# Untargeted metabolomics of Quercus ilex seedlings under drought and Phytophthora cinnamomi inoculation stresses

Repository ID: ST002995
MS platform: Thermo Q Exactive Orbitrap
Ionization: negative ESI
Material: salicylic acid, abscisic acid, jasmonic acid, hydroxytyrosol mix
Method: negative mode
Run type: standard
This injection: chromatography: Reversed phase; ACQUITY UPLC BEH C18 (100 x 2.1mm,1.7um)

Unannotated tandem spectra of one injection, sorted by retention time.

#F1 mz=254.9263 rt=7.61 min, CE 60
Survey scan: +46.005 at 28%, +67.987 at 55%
major (>25%): m/z 78.9591 / 186.9390
minor (<25%): m/z 112.9855

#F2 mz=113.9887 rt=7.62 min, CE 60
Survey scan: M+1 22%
major (>25%): m/z 68.9958 / 69.9992
minor (<25%): m/z 113.9891

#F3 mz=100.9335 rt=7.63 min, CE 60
major (>25%): m/z 100.9337
minor (<25%): m/z 73.0294 / 83.9309

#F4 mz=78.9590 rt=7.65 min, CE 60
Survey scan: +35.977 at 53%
major (>25%): m/z 78.9591
minor (<25%): m/z 62.9641

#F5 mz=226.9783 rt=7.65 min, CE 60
major (>25%): m/z 68.9958 / 78.9591 / 112.9857 / 136.9323
minor (<25%): m/z 62.9641 / 86.9938 / 102.9888 / 130.9836 / 158.9788 / 164.9274 / 180.9221

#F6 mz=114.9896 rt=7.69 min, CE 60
major (>25%): m/z 68.9958 / 97.9314

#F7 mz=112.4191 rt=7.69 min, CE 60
major (>25%): m/z 68.9958

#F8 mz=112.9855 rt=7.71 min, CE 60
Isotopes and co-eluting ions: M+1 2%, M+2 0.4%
major (>25%): m/z 68.9958

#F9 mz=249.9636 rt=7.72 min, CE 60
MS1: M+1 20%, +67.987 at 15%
major (>25%): m/z 60.9872 / 68.9958 / 69.9992 / 112.9858 / 113.9889
minor (<25%): m/z 58.9915 / 78.9590 / 136.9321 / 154.9742 / 155.9777 / 201.2250

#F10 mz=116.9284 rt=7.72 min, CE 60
major (>25%): m/z 99.9259 / 116.9286

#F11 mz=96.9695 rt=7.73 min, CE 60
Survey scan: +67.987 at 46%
major (>25%): m/z 78.9591
minor (<25%): m/z 96.9697

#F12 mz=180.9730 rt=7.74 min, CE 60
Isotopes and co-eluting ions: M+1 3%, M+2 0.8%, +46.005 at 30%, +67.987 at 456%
major (>25%): m/z 68.9958 / 112.9857
minor (<25%): m/z 78.9592 / 86.9864

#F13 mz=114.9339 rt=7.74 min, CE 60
major (>25%): m/z 68.9958 / 97.9314 / 114.9341
minor (<25%): m/z 69.9990

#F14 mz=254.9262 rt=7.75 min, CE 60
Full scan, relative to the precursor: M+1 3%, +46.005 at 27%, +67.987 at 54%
major (>25%): m/z 78.9591 / 186.9393

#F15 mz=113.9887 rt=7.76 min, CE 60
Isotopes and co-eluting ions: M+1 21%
major (>25%): m/z 68.9958 / 69.9991
minor (<25%): m/z 113.9890

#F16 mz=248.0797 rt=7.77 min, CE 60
major (>25%): m/z 68.9958 / 79.9575 / 112.9858 / 154.9734 / 184.0018 / 248.0804
minor (<25%): m/z 58.9914 / 60.9872 / 78.9591 / 99.9258 / 108.0220 / 155.9891 / 171.9837 / 223.0766

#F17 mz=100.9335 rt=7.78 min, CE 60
major (>25%): m/z 100.9337
minor (<25%): m/z 83.9309

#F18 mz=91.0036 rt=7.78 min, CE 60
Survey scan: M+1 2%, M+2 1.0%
major (>25%): m/z 69.3038 / 71.9179 / 84.7020

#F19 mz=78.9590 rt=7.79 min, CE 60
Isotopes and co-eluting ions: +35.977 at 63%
major (>25%): m/z 78.9591
minor (<25%): m/z 62.9642

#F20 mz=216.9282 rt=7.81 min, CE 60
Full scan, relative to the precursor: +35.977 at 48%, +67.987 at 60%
major (>25%): m/z 78.9591 / 96.9696

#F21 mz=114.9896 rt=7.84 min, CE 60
major (>25%): m/z 68.9958 / 97.9314
minor (<25%): m/z 69.9990 / 99.9261

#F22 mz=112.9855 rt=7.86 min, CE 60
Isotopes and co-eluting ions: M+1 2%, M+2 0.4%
major (>25%): m/z 68.9958

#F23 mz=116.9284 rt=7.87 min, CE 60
major (>25%): m/z 99.9259 / 116.9286

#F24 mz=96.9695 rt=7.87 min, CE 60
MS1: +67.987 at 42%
major (>25%): m/z 78.9591
minor (<25%): m/z 96.9697

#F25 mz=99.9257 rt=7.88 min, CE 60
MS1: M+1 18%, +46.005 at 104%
major (>25%): m/z 99.9259
minor (<25%): m/z 51.4649 / 76.7396 / 79.7147 / 84.5000 / 85.7431 / 91.4612 / 97.7130

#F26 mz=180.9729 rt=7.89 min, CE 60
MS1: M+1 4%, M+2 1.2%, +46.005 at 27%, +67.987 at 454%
major (>25%): m/z 68.9958 / 112.9857
minor (<25%): m/z 78.9591 / 86.9864

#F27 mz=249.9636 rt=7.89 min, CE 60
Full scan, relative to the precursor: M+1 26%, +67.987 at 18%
major (>25%): m/z 60.9872 / 68.9958 / 69.9990 / 112.9857 / 113.9891 / 154.9737 / 155.9770
minor (<25%): m/z 58.9915 / 61.9885 / 78.9592

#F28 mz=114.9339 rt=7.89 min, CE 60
major (>25%): m/z 68.9958 / 97.9314 / 114.9341
minor (<25%): m/z 69.9991 / 99.9258

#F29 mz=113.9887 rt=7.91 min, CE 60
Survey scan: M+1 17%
major (>25%): m/z 68.9958 / 69.9991
minor (<25%): m/z 113.9890

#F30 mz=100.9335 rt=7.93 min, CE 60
major (>25%): m/z 100.9337
minor (<25%): m/z 73.0295 / 83.9309

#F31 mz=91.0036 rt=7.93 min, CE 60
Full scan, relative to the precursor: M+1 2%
major (>25%): m/z 58.6098 / 68.3637 / 78.1203 / 79.6790

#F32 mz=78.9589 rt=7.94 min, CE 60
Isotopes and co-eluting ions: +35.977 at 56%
major (>25%): m/z 78.9591
minor (<25%): m/z 62.9641

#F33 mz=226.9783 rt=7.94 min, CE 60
major (>25%): m/z 68.9958 / 78.9591 / 112.9857 / 130.9837 / 136.9323
minor (<25%): m/z 62.9641 / 86.9938 / 96.9696 / 102.9887 / 114.9887 / 158.9785 / 164.9273 / 180.9225

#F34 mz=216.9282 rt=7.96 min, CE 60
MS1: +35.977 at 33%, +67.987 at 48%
major (>25%): m/z 78.9591 / 96.9697

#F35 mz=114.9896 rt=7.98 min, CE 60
major (>25%): m/z 68.9958 / 97.9314
minor (<25%): m/z 99.9258 / 114.9900

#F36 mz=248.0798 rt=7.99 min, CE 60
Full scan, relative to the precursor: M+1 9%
major (>25%): m/z 68.9958 / 79.9574 / 112.9857 / 154.9739 / 184.0018 / 248.0803
minor (<25%): m/z 60.9871 / 78.9590 / 99.9256 / 108.0220 / 117.9288 / 171.9840 / 176.9943 / 223.0750

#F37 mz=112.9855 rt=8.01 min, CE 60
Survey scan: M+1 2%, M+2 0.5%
major (>25%): m/z 68.9958

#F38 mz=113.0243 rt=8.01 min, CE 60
major (>25%): m/z 68.9958

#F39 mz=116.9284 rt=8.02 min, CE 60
major (>25%): m/z 99.9259 / 116.9286

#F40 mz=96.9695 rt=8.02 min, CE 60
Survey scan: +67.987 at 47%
major (>25%): m/z 78.9591
minor (<25%): m/z 96.9697

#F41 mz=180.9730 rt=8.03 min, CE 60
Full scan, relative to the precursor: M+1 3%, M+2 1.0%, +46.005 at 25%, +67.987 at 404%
major (>25%): m/z 68.9958 / 112.9857
minor (<25%): m/z 78.9591 / 86.9864

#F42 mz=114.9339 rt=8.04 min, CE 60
major (>25%): m/z 68.9958 / 97.9314 / 114.9341
minor (<25%): m/z 69.9990 / 99.9259

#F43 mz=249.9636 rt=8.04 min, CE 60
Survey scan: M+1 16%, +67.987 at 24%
major (>25%): m/z 60.9872 / 68.9958 / 69.9991 / 112.9857 / 113.9890
minor (<25%): m/z 58.9913 / 61.9886 / 78.9590 / 154.9734 / 155.9776 / 175.1101 / 189.9280

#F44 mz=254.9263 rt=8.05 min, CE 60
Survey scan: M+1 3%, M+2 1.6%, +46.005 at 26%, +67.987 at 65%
major (>25%): m/z 78.9591 / 186.9392

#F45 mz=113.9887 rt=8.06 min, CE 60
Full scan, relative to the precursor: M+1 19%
major (>25%): m/z 68.9958 / 69.9991
minor (<25%): m/z 113.9890

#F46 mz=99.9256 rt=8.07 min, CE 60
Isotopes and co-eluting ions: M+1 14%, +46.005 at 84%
major (>25%): m/z 99.9259
minor (<25%): m/z 50.7045 / 76.3839 / 83.6470 / 85.1606 / 87.6989 / 88.4146 / 91.4613 / 93.6136

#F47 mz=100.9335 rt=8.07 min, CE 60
major (>25%): m/z 100.9337
minor (<25%): m/z 83.9309

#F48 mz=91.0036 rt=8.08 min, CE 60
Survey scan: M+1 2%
major (>25%): m/z 81.2496 / 88.4598

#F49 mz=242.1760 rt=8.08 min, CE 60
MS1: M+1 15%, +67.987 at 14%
major (>25%): m/z 78.9591 / 225.1499 / 242.1765
minor (<25%): m/z 68.9957 / 90.9712 / 96.9698 / 112.9857 / 118.9662 / 146.9617 / 151.8968 / 169.9070 / 174.9564 / 181.1599 / 224.1663

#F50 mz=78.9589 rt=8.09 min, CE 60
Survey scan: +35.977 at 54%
major (>25%): m/z 78.9591
minor (<25%): m/z 62.9641

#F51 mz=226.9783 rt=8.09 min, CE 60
major (>25%): m/z 68.9958 / 78.9591 / 112.9857 / 136.9323
minor (<25%): m/z 62.9641 / 86.9937 / 102.9887 / 130.9836 / 158.9780 / 164.9272 / 180.9223

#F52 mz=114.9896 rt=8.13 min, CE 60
major (>25%): m/z 68.9958 / 97.9314
minor (<25%): m/z 69.9991 / 99.9259

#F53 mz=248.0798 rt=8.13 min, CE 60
major (>25%): m/z 68.9958 / 79.9574 / 112.9858 / 154.9738 / 184.0020 / 248.0801
minor (<25%): m/z 58.9914 / 60.9871 / 78.9592 / 99.9258 / 108.0217 / 176.9939 / 191.0103 / 223.0768

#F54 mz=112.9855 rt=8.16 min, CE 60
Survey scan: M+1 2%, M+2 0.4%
major (>25%): m/z 68.9958

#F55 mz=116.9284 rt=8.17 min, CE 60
major (>25%): m/z 99.9259 / 116.9286

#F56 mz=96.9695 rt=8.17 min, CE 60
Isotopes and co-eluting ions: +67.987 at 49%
major (>25%): m/z 78.9591
minor (<25%): m/z 96.9696

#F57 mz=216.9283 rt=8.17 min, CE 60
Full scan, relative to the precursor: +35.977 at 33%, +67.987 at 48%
major (>25%): m/z 78.9591 / 96.9697

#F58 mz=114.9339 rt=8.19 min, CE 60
major (>25%): m/z 68.9958 / 97.9314 / 114.9341
minor (<25%): m/z 99.9262

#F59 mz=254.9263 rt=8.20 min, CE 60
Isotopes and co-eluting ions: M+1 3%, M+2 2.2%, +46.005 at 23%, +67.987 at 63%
major (>25%): m/z 78.9591 / 186.9393

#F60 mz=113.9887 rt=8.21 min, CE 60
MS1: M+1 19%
major (>25%): m/z 68.9958 / 69.9992
minor (<25%): m/z 113.9890
